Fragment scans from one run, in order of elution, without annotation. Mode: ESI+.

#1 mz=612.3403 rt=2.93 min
419.382 / 100, 612.334 / 72, 279.233 / 42, 595.499 / 37, 418.372 / 26,
484.392 / 26, 487.048 / 25, 297.244 / 23, 457.023 / 23, 487.075 / 22,
74.099 / 20, 281.053 / 16, 152.078 / 16, 499.090 / 13, 315.267 / 13,
372.977 / 11, 355.068 / 11, 151.081 / 8, 577.505 / 7, 417.370 / 6,
577.480 / 6, 100.109 / 6

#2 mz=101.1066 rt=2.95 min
84.091 / 100, 56.061 / 73, 55.056 / 43, 59.063 / 39, 83.083 / 12,
60.048 / 5, 54.045 / 4, 82.998 / 3

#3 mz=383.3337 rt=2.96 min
383.330 / 100, 100.111 / 23, 339.035 / 10, 323.224 / 9, 365.304 / 9,
325.288 / 9, 101.116 / 8, 83.087 / 7, 296.162 / 7, 234.979 / 5,
325.226 / 5, 130.934 / 5, 112.924 / 4, 253.184 / 4, 365.216 / 4,
323.070 / 4, 284.297 / 3, 107.048 / 3, 59.065 / 3, 322.965 / 2,
240.125 / 2, 185.133 / 2

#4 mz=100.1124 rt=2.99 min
55.058 / 100, 83.088 / 65, 100.114 / 57, 53.041 / 4

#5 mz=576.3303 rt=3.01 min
531.270 / 100, 119.086 / 39, 397.196 / 16, 411.178 / 10, 263.126 / 8,
133.064 / 7, 531.318 / 4, 307.118 / 4, 243.109 / 2, 455.257 / 2,
199.110 / 2

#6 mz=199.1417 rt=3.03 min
199.138 / 100, 157.090 / 59, 98.964 / 50, 157.978 / 40, 138.970 / 31,
157.964 / 30, 98.975 / 26, 158.013 / 20, 157.947 / 20, 83.091 / 19,
54.988 / 16, 57.939 / 12, 116.945 / 6, 98.986 / 5

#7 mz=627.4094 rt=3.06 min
219.175 / 100, 610.397 / 59, 166.096 / 31, 167.070 / 25, 434.371 / 19,
567.231 / 17, 403.239 / 15, 165.091 / 14, 439.314 / 8, 59.062 / 4,
505.167 / 4, 100.111 / 4, 161.151 / 2

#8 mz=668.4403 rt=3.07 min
608.510 / 100, 324.230 / 94, 309.209 / 79, 650.386 / 77, 323.217 / 75,
608.484 / 60, 100.113 / 53, 310.220 / 51, 384.247 / 36, 383.252 / 36,
59.063 / 24, 310.202 / 10, 119.079 / 10, 273.258 / 5

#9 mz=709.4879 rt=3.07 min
709.478 / 100, 185.076 / 7, 100.114 / 5, 651.385 / 4, 649.430 / 4,
184.072 / 4, 608.502 / 4, 323.226 / 1

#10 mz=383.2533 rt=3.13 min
323.225 / 100, 383.254 / 49

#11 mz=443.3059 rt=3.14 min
323.226 / 100, 309.211 / 44, 383.245 / 23, 341.234 / 3

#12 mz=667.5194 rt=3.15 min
667.516 / 100, 309.210 / 24, 323.225 / 22, 607.495 / 16, 383.247 / 4,
88.076 / 1, 415.279 / 1, 308.229 / 1

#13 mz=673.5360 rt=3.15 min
329.243 / 100, 673.531 / 73, 367.283 / 16, 613.500 / 7, 389.267 / 6

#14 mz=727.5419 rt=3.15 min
667.516 / 100, 443.267 / 19, 309.211 / 16, 607.494 / 12, 323.225 / 11,
383.252 / 8

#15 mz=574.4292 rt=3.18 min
385.258 / 100, 539.397 / 88, 383.317 / 64, 515.315 / 42, 413.295 / 36,
213.109 / 33, 557.408 / 28, 357.228 / 22, 557.298 / 15, 391.339 / 8,
100.116 / 7, 557.479 / 6, 155.133 / 6, 104.105 / 6, 429.227 / 5,
157.088 / 5, 146.985 / 4, 385.303 / 4, 183.183 / 3, 100.107 / 3,
157.083 / 2, 157.101 / 2

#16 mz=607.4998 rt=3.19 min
323.225 / 100, 607.495 / 70, 431.394 / 25, 165.092 / 14, 367.274 / 6,
547.249 / 5, 547.286 / 5

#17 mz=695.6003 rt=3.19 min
351.309 / 100, 695.599 / 30, 350.304 / 9, 580.535 / 7, 635.456 / 6,
184.071 / 2, 329.246 / 2, 368.286 / 2

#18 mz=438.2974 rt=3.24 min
421.272 / 100, 169.026 / 79, 438.298 / 24, 113.000 / 14

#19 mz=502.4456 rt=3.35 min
502.448 / 100, 100.114 / 90, 83.088 / 6, 324.229 / 4, 327.259 / 3,
382.266 / 2, 323.228 / 2

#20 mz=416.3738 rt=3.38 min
416.371 / 100, 88.114 / 48, 381.374 / 16, 399.306 / 15, 88.076 / 14,
100.108 / 13, 399.336 / 11, 119.090 / 10, 100.114 / 9, 363.361 / 9,
120.083 / 4, 399.268 / 4, 399.348 / 4

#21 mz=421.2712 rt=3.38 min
386.336 / 100, 404.345 / 61, 169.026 / 8, 257.001 / 7, 385.340 / 6,
403.337 / 4, 326.045 / 2, 137.078 / 2, 101.062 / 2

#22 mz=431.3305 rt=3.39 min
431.334 / 100, 413.321 / 70, 161.036 / 13, 101.117 / 10, 102.127 / 3,
100.107 / 3

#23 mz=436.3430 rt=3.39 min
436.339 / 100, 149.024 / 52, 391.284 / 48, 279.160 / 17, 353.215 / 13,
167.029 / 9, 84.081 / 3, 57.075 / 2, 113.130 / 2, 100.113 / 2

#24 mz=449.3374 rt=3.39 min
449.343 / 100, 59.063 / 71, 367.280 / 6, 414.330 / 2, 59.090 / 2

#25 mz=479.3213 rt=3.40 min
88.112 / 100, 88.075 / 90, 89.115 / 35, 461.179 / 25, 59.064 / 9

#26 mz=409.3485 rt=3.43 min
409.350 / 100, 392.289 / 38, 149.024 / 26, 150.028 / 21, 310.184 / 7,
322.221 / 5, 168.038 / 4, 279.161 / 4, 349.251 / 4, 167.033 / 3,
280.166 / 3, 143.087 / 2, 100.112 / 2, 71.088 / 1, 349.066 / 1,
143.154 / 1, 125.078 / 1, 113.133 / 1, 195.121 / 1, 57.071 / 1

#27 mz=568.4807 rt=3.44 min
568.484 / 100, 533.462 / 94, 551.470 / 71, 279.230 / 36, 551.363 / 23,
515.462 / 22, 425.320 / 20, 497.440 / 14, 551.428 / 14, 550.373 / 12,
508.347 / 12, 473.441 / 11, 100.106 / 10, 515.425 / 9, 497.413 / 9,
451.387 / 5, 401.334 / 5, 59.066 / 4, 109.107 / 4, 85.102 / 4,
133.079 / 3, 255.239 / 2

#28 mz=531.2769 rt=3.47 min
531.276 / 100, 119.087 / 37, 133.064 / 15, 397.199 / 7, 411.159 / 5,
235.151 / 5, 369.268 / 5, 263.124 / 3, 307.124 / 3, 263.137 / 2,
135.086 / 2, 91.052 / 2, 111.042 / 1, 367.153 / 1

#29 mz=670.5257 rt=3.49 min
670.525 / 100, 100.113 / 16, 571.332 / 3, 571.432 / 2, 447.175 / 1,
653.322 / 1, 571.346 / 1, 279.099 / 1, 399.291 / 1, 652.390 / 1,
398.277 / 1, 356.295 / 1, 83.085 / 1

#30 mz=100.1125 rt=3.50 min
55.058 / 100, 83.087 / 71, 100.114 / 58, 53.042 / 3

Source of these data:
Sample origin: Homo sapiens
Material: plasma
Method: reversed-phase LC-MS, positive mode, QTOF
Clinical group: scleroderma, low risk of PAH
Treatment: peak exercise
Data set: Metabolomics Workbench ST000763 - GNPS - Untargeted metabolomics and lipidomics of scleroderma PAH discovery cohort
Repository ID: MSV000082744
